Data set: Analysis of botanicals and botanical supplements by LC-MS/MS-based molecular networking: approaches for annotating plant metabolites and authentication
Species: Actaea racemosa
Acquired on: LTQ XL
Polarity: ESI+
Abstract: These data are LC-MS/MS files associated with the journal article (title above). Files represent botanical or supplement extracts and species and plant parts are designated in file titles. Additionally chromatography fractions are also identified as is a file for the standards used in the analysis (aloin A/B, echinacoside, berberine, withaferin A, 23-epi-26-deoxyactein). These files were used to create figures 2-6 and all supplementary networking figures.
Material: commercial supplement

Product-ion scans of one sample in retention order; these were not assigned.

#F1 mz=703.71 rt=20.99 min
- 685.39 | 4
- 643.46 | 100
- 625.59 | 4
- 493.36 | 10
- 475.38 | 4
- 451.46 | 14
- 433.35 | 24
- 415.39 | 7
- 377.28 | 3

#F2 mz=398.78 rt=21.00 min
- 389.66 | 47
- 382.34 | 19
- 381.33 | 72
- 380.27 | 100
- 369.43 | 18
- 368.73 | 45
- 367.14 | 33
- 366.14 | 27
- 363.84 | 21
- 362.52 | 13
- 354.32 | 20
- 349.23 | 15
- 341.04 | 19
- 340.26 | 14
- 339.26 | 25
- 338.25 | 17
- 333.68 | 19
- 331.18 | 18
- 328.32 | 20
- 324.40 | 27
- 323.72 | 13
- 320.83 | 28
- 311.24 | 26
- 310.40 | 13
- 307.17 | 15
- 304.24 | 16
- 283.11 | 21
- 269.29 | 12

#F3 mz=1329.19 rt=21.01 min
- 1326.83 | 65
- 1322.36 | 43
- 1317.03 | 52
- 1314.67 | 100
- 1310.59 | 62
- 1309.40 | 70
- 1308.68 | 55
- 1307.62 | 50
- 1306.03 | 61
- 1304.65 | 22
- 1300.81 | 31
- 1295.16 | 24
- 1292.94 | 56
- 1291.51 | 31
- 1277.55 | 20
- 1264.40 | 79
- 1262.90 | 21
- 1260.96 | 37
- 1255.64 | 28
- 1233.39 | 53
- 1231.60 | 47
- 1192.69 | 20
- 1154.37 | 16
- 1097.34 | 45
- 1045.72 | 23
- 918.40 | 17
- 874.00 | 25
- 792.09 | 28

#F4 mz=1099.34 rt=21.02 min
- 1099.32 | 40
- 1084.61 | 80
- 1083.44 | 47
- 1082.59 | 52
- 1081.65 | 86
- 1080.20 | 71
- 1076.45 | 40
- 1071.38 | 63
- 1066.15 | 57
- 1064.56 | 55
- 1060.97 | 28
- 1053.31 | 100
- 1045.65 | 49
- 1030.35 | 43
- 1028.61 | 69
- 1015.91 | 21
- 989.04 | 39
- 981.53 | 24
- 980.19 | 26
- 973.39 | 47
- 954.78 | 54
- 907.80 | 49
- 904.99 | 23
- 858.29 | 24
- 842.23 | 85
- 805.48 | 24
- 769.35 | 25
- 763.61 | 51

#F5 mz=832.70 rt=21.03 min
- 814.53 | 6
- 773.68 | 10
- 772.57 | 100
- 771.60 | 37
- 770.71 | 5
- 754.57 | 4

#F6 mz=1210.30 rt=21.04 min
- 1203.61 | 69
- 1196.88 | 95
- 1195.28 | 31
- 1194.39 | 36
- 1192.77 | 39
- 1191.76 | 52
- 1188.41 | 95
- 1186.97 | 52
- 1182.75 | 29
- 1182.10 | 100
- 1181.23 | 83
- 1178.92 | 51
- 1176.96 | 57
- 1173.95 | 52
- 1172.51 | 36
- 1168.58 | 52
- 1166.21 | 29
- 1159.16 | 50
- 1149.09 | 56
- 1140.23 | 33
- 1131.77 | 35
- 1122.82 | 26
- 1079.55 | 34
- 1001.59 | 34
- 870.75 | 34
- 803.78 | 52
- 777.65 | 32
- 694.28 | 67

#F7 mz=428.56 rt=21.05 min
- 420.46 | 41
- 419.78 | 100
- 419.00 | 79
- 412.78 | 11
- 411.31 | 17
- 410.31 | 22
- 406.95 | 9
- 399.28 | 12
- 398.52 | 69
- 397.61 | 84
- 396.17 | 18
- 392.26 | 9
- 389.80 | 8
- 383.05 | 9
- 382.09 | 7
- 371.08 | 7
- 370.21 | 9
- 368.14 | 10
- 361.01 | 9
- 355.22 | 10
- 352.65 | 9
- 341.05 | 18
- 310.16 | 8
- 296.12 | 7
- 286.25 | 17
- 255.30 | 6
- 190.12 | 8
- 185.05 | 23

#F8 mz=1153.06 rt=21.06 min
- 1146.87 | 18
- 1141.80 | 23
- 1140.99 | 63
- 1138.69 | 100
- 1137.29 | 19
- 1136.17 | 65
- 1135.10 | 20
- 1134.03 | 31
- 1132.84 | 22
- 1132.16 | 45
- 1129.83 | 26
- 1127.22 | 10
- 1120.53 | 21
- 1111.53 | 16
- 1100.01 | 14
- 1092.43 | 9
- 1089.14 | 17
- 1084.62 | 9
- 1069.17 | 25
- 1042.00 | 21
- 992.74 | 29
- 956.42 | 13
- 890.03 | 20
- 871.26 | 13
- 865.90 | 14
- 826.63 | 20
- 812.78 | 17
- 701.45 | 15

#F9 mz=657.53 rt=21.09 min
- 657.50 | 100
- 640.64 | 32
- 639.57 | 47
- 638.64 | 44
- 638.01 | 11
- 629.48 | 17
- 628.47 | 25
- 627.48 | 37
- 626.42 | 10
- 625.37 | 11
- 621.09 | 14
- 613.16 | 13
- 612.04 | 10
- 610.94 | 19
- 609.87 | 15
- 600.47 | 12
- 599.49 | 16
- 597.33 | 22
- 589.43 | 18
- 581.00 | 9
- 569.58 | 12
- 562.84 | 10
- 557.82 | 9
- 541.21 | 9
- 525.11 | 16
- 480.70 | 9
- 341.17 | 9
- 317.22 | 11

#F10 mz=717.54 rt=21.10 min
- 699.54 | 18
- 658.48 | 18
- 657.42 | 100

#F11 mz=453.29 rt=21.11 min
- 443.82 | 36
- 435.36 | 100
- 434.47 | 33
- 433.08 | 13
- 430.80 | 18
- 422.75 | 20
- 421.42 | 87
- 420.74 | 14
- 407.31 | 26
- 395.20 | 47
- 393.32 | 76
- 391.30 | 15
- 385.06 | 27
- 381.34 | 24
- 379.29 | 29
- 365.25 | 53
- 360.78 | 14
- 351.19 | 17
- 337.19 | 43
- 335.26 | 19
- 299.13 | 29
- 280.91 | 17
- 279.12 | 17
- 267.12 | 23
- 265.20 | 13
- 235.02 | 14
- 209.03 | 33
- 185.28 | 18

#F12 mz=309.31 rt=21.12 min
- 292.45 | 3
- 291.24 | 49
- 286.91 | 6
- 281.14 | 5
- 280.14 | 3
- 277.19 | 100
- 273.15 | 6
- 264.20 | 6
- 263.13 | 5
- 251.02 | 36
- 249.16 | 23
- 247.18 | 5
- 237.17 | 13
- 235.15 | 15
- 221.06 | 10
- 207.15 | 4
- 199.08 | 3
- 195.10 | 7
- 122.83 | 5

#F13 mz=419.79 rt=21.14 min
- 410.19 | 16
- 402.22 | 21
- 401.29 | 83
- 397.55 | 13
- 392.31 | 11
- 389.94 | 100
- 388.67 | 32
- 387.40 | 39
- 380.58 | 15
- 375.02 | 27
- 362.50 | 19
- 361.11 | 45
- 359.10 | 39
- 356.34 | 12
- 351.10 | 24
- 345.45 | 14
- 334.81 | 13
- 317.13 | 30
- 309.17 | 14
- 304.21 | 13
- 286.15 | 54
- 269.37 | 20
- 244.08 | 15
- 238.26 | 14
- 173.04 | 14
- 172.08 | 81
- 154.06 | 13
- 136.92 | 34

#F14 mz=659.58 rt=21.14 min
- 659.63 | 100
- 644.88 | 5
- 643.68 | 7
- 642.54 | 33
- 641.30 | 83
- 639.37 | 8
- 631.87 | 6
- 629.54 | 12
- 628.07 | 13
- 624.56 | 6
- 623.09 | 6
- 619.82 | 6
- 615.24 | 5
- 611.07 | 5
- 601.71 | 10
- 600.54 | 14
- 599.37 | 47
- 598.36 | 8
- 590.55 | 7
- 581.32 | 8
- 570.67 | 8
- 565.01 | 5
- 527.47 | 17
- 513.46 | 6
- 509.52 | 6
- 507.02 | 5
- 466.34 | 5
- 200.84 | 6

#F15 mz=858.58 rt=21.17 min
- 840.77 | 11
- 839.74 | 8
- 835.77 | 3
- 825.85 | 3
- 800.60 | 6
- 799.61 | 17
- 798.65 | 100
- 797.67 | 33
- 790.89 | 4
- 780.70 | 4
- 772.65 | 3
- 744.61 | 7
- 726.67 | 3
- 346.21 | 25
- 328.23 | 20

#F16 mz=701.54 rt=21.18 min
- 701.51 | 12
- 684.61 | 6
- 683.57 | 15
- 682.92 | 8
- 643.47 | 3
- 642.70 | 9
- 641.49 | 100
- 640.80 | 6
- 623.53 | 8
- 612.63 | 4
- 605.26 | 3
- 585.43 | 10
- 583.47 | 5
- 569.40 | 4
- 544.50 | 7
- 543.43 | 23

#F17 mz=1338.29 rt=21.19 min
- 1337.96 | 17
- 1326.08 | 25
- 1322.95 | 58
- 1321.09 | 100
- 1320.00 | 28
- 1317.43 | 77
- 1316.31 | 12
- 1314.43 | 11
- 1311.31 | 12
- 1310.65 | 19
- 1308.75 | 38
- 1296.20 | 4
- 1293.59 | 14
- 1291.96 | 10
- 1282.50 | 4
- 1281.69 | 5
- 1240.17 | 6
- 1229.06 | 12
- 1154.73 | 10
- 1036.49 | 4
- 688.40 | 8

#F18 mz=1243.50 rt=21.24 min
- 1243.70 | 31
- 1235.84 | 34
- 1235.19 | 16
- 1234.08 | 30
- 1233.22 | 22
- 1231.74 | 28
- 1229.60 | 100
- 1228.69 | 89
- 1224.82 | 47
- 1223.89 | 48
- 1222.55 | 62
- 1221.07 | 41
- 1220.12 | 29
- 1214.50 | 88
- 1210.49 | 55
- 1206.50 | 37
- 1204.89 | 61
- 1204.22 | 13
- 1192.71 | 65
- 1185.90 | 27
- 1179.92 | 41
- 1176.55 | 52
- 1172.05 | 12
- 1156.05 | 19
- 1138.18 | 59
- 1116.24 | 12
- 1069.76 | 11
- 1023.89 | 61

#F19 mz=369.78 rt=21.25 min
- 360.91 | 33
- 352.32 | 16
- 351.24 | 24
- 338.34 | 10
- 337.24 | 28
- 333.05 | 10
- 312.16 | 8
- 311.17 | 18
- 309.16 | 31
- 307.06 | 7
- 305.26 | 14
- 304.19 | 100
- 301.14 | 7
- 295.23 | 11
- 287.13 | 10
- 286.08 | 70
- 281.11 | 10
- 278.96 | 11
- 272.98 | 7
- 265.48 | 15
- 255.12 | 7
- 251.04 | 10
- 237.15 | 11
- 233.14 | 10
- 225.12 | 8
- 223.29 | 9
- 197.15 | 14
- 172.12 | 8

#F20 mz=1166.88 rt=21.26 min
- 1153.76 | 26
- 1151.17 | 53
- 1150.48 | 74
- 1149.71 | 57
- 1146.46 | 100
- 1145.63 | 73
- 1142.73 | 55
- 1141.56 | 32
- 1140.29 | 64
- 1136.15 | 49
- 1135.55 | 30
- 1133.94 | 60
- 1128.89 | 26
- 1126.47 | 38
- 1120.63 | 43
- 1118.83 | 28
- 1114.27 | 62
- 1106.63 | 27
- 1098.67 | 58
- 1092.24 | 77
- 1055.47 | 25
- 1043.58 | 36
- 968.43 | 29
- 948.66 | 48
- 929.05 | 34
- 917.80 | 25
- 851.94 | 42
- 677.78 | 34

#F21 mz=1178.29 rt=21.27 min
- 1171.59 | 49
- 1168.58 | 63
- 1165.58 | 32
- 1163.84 | 33
- 1162.64 | 97
- 1161.62 | 44
- 1160.84 | 100
- 1159.58 | 17
- 1158.41 | 19
- 1156.06 | 25
- 1154.20 | 19
- 1150.83 | 37
- 1149.82 | 49
- 1144.42 | 31
- 1142.06 | 17
- 1139.75 | 22
- 1131.35 | 33
- 1130.59 | 31
- 1113.07 | 17
- 1107.33 | 28
- 1090.71 | 32
- 1071.88 | 23
- 1065.33 | 39
- 1036.98 | 37
- 1011.04 | 41
- 985.65 | 40
- 975.35 | 37
- 878.41 | 18

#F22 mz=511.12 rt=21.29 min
- 502.36 | 51
- 501.31 | 33
- 494.51 | 30
- 493.34 | 78
- 492.32 | 45
- 480.97 | 44
- 479.33 | 77
- 478.25 | 26
- 465.11 | 39
- 452.33 | 38
- 451.42 | 100
- 450.63 | 86
- 449.53 | 22
- 442.21 | 19
- 433.39 | 99
- 423.42 | 36
- 397.36 | 33
- 383.08 | 19
- 381.31 | 54
- 379.23 | 20
- 365.23 | 51
- 363.29 | 26
- 361.21 | 69
- 358.68 | 20
- 353.33 | 26
- 324.96 | 19
- 293.26 | 20
- 289.10 | 24

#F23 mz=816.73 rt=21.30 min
- 799.64 | 16
- 798.62 | 83
- 797.40 | 4
- 790.63 | 6
- 787.38 | 6
- 784.49 | 6
- 780.65 | 8
- 770.81 | 5
- 757.65 | 24
- 756.58 | 100
- 749.38 | 14
- 738.66 | 15
- 726.51 | 5
- 720.70 | 7
- 698.63 | 6
- 684.49 | 5
- 679.45 | 4
- 658.60 | 5
- 637.44 | 4
- 616.41 | 7
- 548.60 | 4
- 435.38 | 9
- 305.19 | 3
- 304.26 | 28
- 299.37 | 4
- 286.27 | 48
- 268.17 | 5
- 244.18 | 5

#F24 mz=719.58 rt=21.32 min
- 702.53 | 12
- 701.53 | 100
- 661.45 | 4
- 660.60 | 5
- 659.53 | 40
- 658.52 | 17
- 601.31 | 3

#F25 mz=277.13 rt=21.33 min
- 259.07 | 16
- 245.16 | 7
- 235.18 | 52
- 232.51 | 4
- 231.21 | 4
- 221.13 | 3
- 219.04 | 100
- 203.07 | 5
- 96.85 | 5

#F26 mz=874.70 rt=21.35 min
- 857.76 | 4
- 856.67 | 7
- 854.56 | 4
- 824.78 | 6
- 815.57 | 10
- 814.67 | 77
- 813.76 | 100
- 812.68 | 10
- 806.47 | 4
- 795.71 | 5

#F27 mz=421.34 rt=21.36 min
- 421.41 | 7
- 412.57 | 11
- 404.37 | 4
- 403.28 | 20
- 402.60 | 6
- 398.79 | 5
- 391.39 | 46
- 390.76 | 100
- 389.32 | 25
- 388.34 | 5
- 385.23 | 7
- 381.89 | 12
- 375.30 | 15
- 373.91 | 5
- 363.46 | 15
- 362.62 | 5
- 361.20 | 22
- 352.93 | 10
- 347.25 | 6
- 333.48 | 12
- 321.24 | 7
- 309.10 | 7
- 291.15 | 7
- 286.26 | 8
- 277.01 | 8
- 269.15 | 5
- 249.27 | 5
- 172.08 | 9

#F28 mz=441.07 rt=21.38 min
- 432.15 | 39
- 431.35 | 24
- 423.43 | 32
- 422.47 | 21
- 411.89 | 22
- 411.02 | 100
- 409.28 | 37
- 408.30 | 27
- 398.96 | 12
- 395.42 | 12
- 383.20 | 23
- 381.29 | 23
- 380.26 | 17
- 374.98 | 12
- 373.07 | 12
- 369.24 | 13
- 367.18 | 34
- 352.40 | 25
- 351.31 | 19
- 328.20 | 19
- 325.22 | 12
- 309.33 | 16
- 295.19 | 12
- 293.11 | 13
- 279.25 | 18
- 267.06 | 15
- 253.33 | 19
- 172.15 | 13

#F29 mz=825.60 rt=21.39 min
- 807.69 | 4
- 765.67 | 4
- 735.55 | 7
- 663.61 | 6
- 646.47 | 19
- 645.53 | 100
- 497.39 | 13

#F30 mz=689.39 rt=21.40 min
- 689.51 | 82
- 679.55 | 19
- 673.47 | 15
- 672.82 | 28
- 671.43 | 96
- 670.30 | 34
- 659.62 | 30
- 658.76 | 18
- 656.57 | 19
- 642.88 | 15
- 633.03 | 22
- 631.96 | 23
- 631.08 | 24
- 629.46 | 36
- 628.72 | 30
- 621.33 | 35
- 574.49 | 20
- 573.48 | 100
- 569.38 | 14
- 557.41 | 15
- 555.65 | 23
- 553.19 | 15
- 552.42 | 14
- 527.24 | 39
- 520.48 | 21
- 509.49 | 70
- 488.32 | 18
- 303.20 | 28

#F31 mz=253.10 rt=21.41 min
- 238.01 | 100
- 235.24 | 26
- 234.33 | 4
- 225.23 | 6
- 224.58 | 3
- 221.06 | 28
- 220.02 | 4
- 211.41 | 3
- 209.09 | 5
- 207.21 | 9
- 201.58 | 3
- 197.14 | 11
- 195.99 | 4
- 194.99 | 23
- 194.10 | 3
- 193.08 | 9
- 189.24 | 5
- 181.14 | 4
- 177.24 | 5
- 171.09 | 4
- 169.17 | 6
- 125.10 | 4
- 122.94 | 10

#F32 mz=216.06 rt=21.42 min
- 216.06 | 100
- 210.20 | 3
- 200.09 | 2
- 198.15 | 7
- 196.90 | 3
- 188.03 | 7
- 186.92 | 29
- 184.02 | 4
- 183.05 | 1
- 177.07 | 2
- 176.14 | 1
- 175.48 | 6
- 173.15 | 2
- 170.09 | 5
- 161.08 | 2
- 160.02 | 22
- 158.85 | 2
- 157.88 | 1
- 147.88 | 2
- 145.03 | 2
- 132.04 | 9
- 131.03 | 1
- 96.13 | 1
- 93.95 | 1
- 85.94 | 1
- 76.43 | 1

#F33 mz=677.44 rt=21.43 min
- 667.67 | 4
- 660.49 | 8
- 659.38 | 100
- 642.49 | 3
- 641.40 | 5
- 608.94 | 3
- 587.35 | 14
- 485.35 | 6
- 431.54 | 4
- 395.28 | 3

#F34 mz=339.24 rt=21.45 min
- 339.38 | 12
- 331.87 | 10
- 330.04 | 8
- 322.32 | 9
- 321.23 | 100
- 320.36 | 17
- 309.23 | 13
- 307.20 | 87
- 303.20 | 8
- 302.39 | 13
- 293.25 | 20
- 281.04 | 57
- 279.15 | 79
- 277.10 | 23
- 270.91 | 15
- 265.25 | 38
- 261.05 | 11
- 254.89 | 8
- 251.10 | 48
- 237.24 | 15
- 235.18 | 9
- 224.95 | 8
- 223.09 | 17
- 209.06 | 25
- 181.13 | 9
- 176.85 | 10
- 164.99 | 8
- 124.75 | 8

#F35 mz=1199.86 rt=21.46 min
- 1199.73 | 36
- 1190.68 | 56
- 1187.55 | 21
- 1182.84 | 99
- 1181.86 | 59
- 1179.13 | 31
- 1178.18 | 100
- 1176.29 | 27
- 1167.39 | 27
- 1166.04 | 27
- 1162.32 | 22
- 1159.01 | 40
- 1154.77 | 34
- 1152.05 | 28
- 1147.46 | 15
- 1145.70 | 63
- 1131.53 | 14
- 1088.39 | 32
- 1083.26 | 19
- 1046.74 | 69
- 1029.73 | 12
- 1028.01 | 29
- 995.67 | 37
- 960.60 | 17
- 938.24 | 14
- 932.25 | 17
- 786.60 | 35
- 754.89 | 17

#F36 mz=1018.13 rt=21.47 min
- 1011.96 | 39
- 1010.15 | 34
- 1001.36 | 35
- 1000.38 | 32
- 999.47 | 78
- 998.50 | 61
- 997.46 | 78
- 993.95 | 33
- 985.84 | 56
- 984.72 | 35
- 981.77 | 98
- 971.64 | 37
- 964.25 | 39
- 958.70 | 65
- 957.70 | 49
- 944.28 | 22
- 935.53 | 45
- 930.70 | 62
- 889.63 | 22
- 884.82 | 19
- 881.45 | 17
- 860.18 | 100
- 851.34 | 67
- 790.34 | 18
- 752.79 | 68
- 679.35 | 22
- 513.30 | 20
- 365.42 | 21

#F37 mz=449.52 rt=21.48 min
- 440.92 | 100
- 440.18 | 13
- 431.40 | 13
- 419.55 | 3
- 418.72 | 4
- 417.34 | 4
- 391.08 | 5

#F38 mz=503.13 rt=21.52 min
- 495.00 | 29
- 494.23 | 61
- 493.54 | 29
- 491.10 | 16
- 487.75 | 27
- 486.44 | 18
- 485.31 | 100
- 484.49 | 61
- 481.41 | 24
- 473.77 | 16
- 473.11 | 19
- 471.33 | 47
- 470.31 | 20
- 467.53 | 40
- 457.20 | 31
- 456.27 | 17
- 445.38 | 20
- 443.42 | 21
- 438.52 | 17
- 434.95 | 44
- 430.30 | 19
- 386.58 | 21
- 353.63 | 17
- 341.22 | 19
- 315.08 | 18
- 281.08 | 41
- 276.10 | 17
- 275.20 | 78

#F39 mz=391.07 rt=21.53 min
- 384.56 | 12
- 382.41 | 25
- 381.76 | 34
- 373.29 | 46
- 372.20 | 28
- 369.78 | 11
- 367.87 | 9
- 362.84 | 8
- 361.34 | 11
- 360.63 | 19
- 359.27 | 27
- 357.98 | 11
- 348.59 | 13
- 346.99 | 30
- 346.22 | 100
- 345.02 | 22
- 333.09 | 52
- 331.28 | 31
- 329.28 | 8
- 328.10 | 31
- 319.30 | 12
- 306.89 | 8
- 291.04 | 11
- 286.74 | 13
- 269.03 | 11
- 268.12 | 15
- 251.16 | 7
- 171.97 | 9

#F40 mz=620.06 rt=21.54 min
- 611.20 | 10
- 602.56 | 100
- 601.39 | 29
- 584.48 | 13
- 583.34 | 7
- 550.45 | 5
- 546.86 | 5
- 528.67 | 7
- 503.33 | 14
- 499.20 | 6
- 490.29 | 8
- 470.44 | 8
- 469.51 | 14
- 452.50 | 48
- 451.35 | 15
- 439.33 | 5
- 434.58 | 13
- 433.39 | 10
- 424.32 | 7
- 385.47 | 8
- 381.42 | 5
- 367.16 | 5
- 363.49 | 5
- 359.28 | 6
- 345.70 | 10
- 311.34 | 8
- 309.37 | 13
- 295.44 | 5

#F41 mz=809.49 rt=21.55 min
- 791.60 | 7
- 790.47 | 8
- 749.35 | 3
- 647.50 | 11
- 630.62 | 10
- 629.50 | 100
- 497.42 | 13

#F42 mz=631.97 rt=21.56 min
- 622.99 | 8
- 613.44 | 15
- 608.42 | 8
- 604.88 | 4
- 601.20 | 7
- 600.28 | 5
- 599.43 | 10
- 594.51 | 4
- 585.33 | 13
- 583.52 | 3
- 573.32 | 6
- 572.45 | 19
- 571.41 | 100
- 570.44 | 12
- 569.53 | 8
- 556.13 | 5
- 547.02 | 5
- 544.89 | 4
- 525.89 | 6
- 516.35 | 5
- 505.98 | 8
- 485.53 | 7
- 484.40 | 4
- 469.59 | 4
- 371.77 | 8
- 361.04 | 4
- 304.48 | 9
- 295.05 | 6

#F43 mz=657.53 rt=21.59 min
- 657.59 | 100
- 643.43 | 6
- 642.33 | 19
- 640.60 | 8
- 639.55 | 78
- 638.33 | 8
- 630.47 | 9
- 629.54 | 14
- 628.49 | 18
- 627.37 | 23
- 625.24 | 6
- 621.25 | 5
- 599.57 | 15
- 598.55 | 24
- 597.39 | 27
- 596.51 | 19
- 586.61 | 7
- 580.79 | 7
- 571.63 | 5
- 569.48 | 6
- 567.39 | 12
- 542.35 | 5
- 541.38 | 23
- 525.50 | 17
- 523.36 | 5
- 507.43 | 17
- 423.64 | 5
- 211.43 | 7

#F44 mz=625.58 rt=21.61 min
- 625.41 | 34
- 615.95 | 57
- 611.98 | 51
- 609.52 | 55
- 607.34 | 32
- 595.40 | 34
- 593.53 | 45
- 587.60 | 27
- 581.33 | 52
- 565.37 | 68
- 535.41 | 28
- 513.46 | 30
- 498.87 | 38
- 495.47 | 41
- 493.51 | 43
- 475.40 | 41
- 451.03 | 29
- 440.10 | 31
- 392.64 | 32
- 367.30 | 41
- 335.39 | 71
- 325.73 | 100
- 324.52 | 29
- 309.53 | 46
- 304.02 | 31
- 292.92 | 34
- 282.87 | 42
- 265.15 | 49

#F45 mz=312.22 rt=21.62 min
- 312.38 | 30
- 304.07 | 41
- 297.98 | 55
- 296.08 | 17
- 295.17 | 29
- 294.27 | 53
- 293.26 | 44
- 290.68 | 16
- 284.41 | 15
- 281.32 | 13
- 280.16 | 49
- 279.24 | 100
- 276.11 | 23
- 271.32 | 15
- 269.62 | 28
- 268.36 | 28
- 256.12 | 19
- 255.18 | 17
- 253.26 | 82
- 252.22 | 12
- 247.55 | 16
- 239.00 | 15
- 197.00 | 16
- 183.08 | 12
- 153.14 | 26
- 143.97 | 42
- 122.99 | 17
- 97.96 | 14

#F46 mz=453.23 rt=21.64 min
- 444.62 | 23
- 435.41 | 100
- 434.54 | 83
- 423.29 | 33
- 421.42 | 99
- 420.71 | 30
- 417.44 | 17
- 416.43 | 27
- 408.50 | 16
- 395.45 | 30
- 393.27 | 40
- 392.47 | 17
- 391.27 | 23
- 385.40 | 18
- 379.31 | 19
- 377.50 | 18
- 370.12 | 17
- 365.26 | 32
- 357.87 | 15
- 345.12 | 15
- 341.29 | 16
- 339.35 | 15
- 337.09 | 24
- 323.24 | 15
- 321.24 | 18
- 281.28 | 22
- 255.18 | 20
- 237.13 | 16

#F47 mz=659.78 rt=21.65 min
- 659.56 | 100
- 642.55 | 32
- 641.38 | 90
- 630.42 | 14
- 629.52 | 22
- 628.44 | 13
- 623.41 | 18
- 621.70 | 13
- 615.42 | 13
- 612.81 | 14
- 601.57 | 27
- 600.70 | 14
- 599.46 | 33
- 587.55 | 67
- 569.36 | 13
- 553.34 | 12
- 544.51 | 12
- 543.31 | 39
- 542.64 | 29
- 527.36 | 44
- 509.34 | 55
- 449.46 | 37
- 431.42 | 17
- 387.03 | 13
- 375.31 | 20
- 360.79 | 13
- 259.60 | 16
- 237.20 | 22

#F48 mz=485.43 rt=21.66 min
- 476.19 | 6
- 468.41 | 4
- 467.31 | 16
- 466.53 | 3
- 453.22 | 11
- 449.38 | 17
- 431.47 | 5
- 425.28 | 9
- 395.41 | 7
- 349.08 | 22
- 348.39 | 4
- 347.13 | 100
- 255.22 | 5

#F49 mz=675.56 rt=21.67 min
- 675.63 | 28
- 658.54 | 35
- 657.57 | 100
- 656.23 | 15
- 645.50 | 24
- 644.43 | 34
- 643.46 | 23
- 618.32 | 16
- 617.54 | 26
- 615.67 | 20
- 606.66 | 12
- 603.39 | 15
- 601.27 | 14
- 599.37 | 10
- 586.41 | 22
- 585.64 | 19
- 571.88 | 17
- 544.52 | 22
- 543.51 | 22
- 541.52 | 9
- 539.42 | 18
- 485.56 | 9
- 464.55 | 11
- 453.37 | 15
- 335.99 | 10
- 309.25 | 19
- 280.10 | 8
- 225.17 | 24

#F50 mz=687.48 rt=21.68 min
- 687.52 | 11
- 677.46 | 9
- 670.57 | 38
- 669.57 | 100
- 668.32 | 16
- 659.45 | 9
- 657.50 | 11
- 655.53 | 19
- 642.93 | 17
- 641.52 | 30
- 629.66 | 9
- 627.49 | 56
- 619.22 | 14
- 615.51 | 29
- 614.59 | 11
- 604.40 | 14
- 603.49 | 37
- 600.44 | 10
- 599.36 | 33
- 585.52 | 10
- 571.40 | 8
- 557.27 | 11
- 551.27 | 10
- 508.46 | 11
- 492.97 | 12
- 326.70 | 9
- 307.76 | 9
- 253.93 | 15

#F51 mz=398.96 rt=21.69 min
- 393.11 | 14
- 390.37 | 22
- 389.73 | 28
- 382.55 | 11
- 381.29 | 94
- 380.30 | 100
- 369.89 | 14
- 368.83 | 45
- 367.29 | 37
- 366.28 | 23
- 354.16 | 45
- 341.30 | 11
- 338.82 | 29
- 331.02 | 29
- 321.15 | 11
- 318.82 | 10
- 311.07 | 18
- 304.09 | 12
- 296.25 | 15
- 286.12 | 29
- 274.53 | 12
- 269.18 | 16
- 267.10 | 24
- 241.40 | 11
- 240.37 | 14
- 226.47 | 10
- 172.14 | 14
- 136.92 | 12
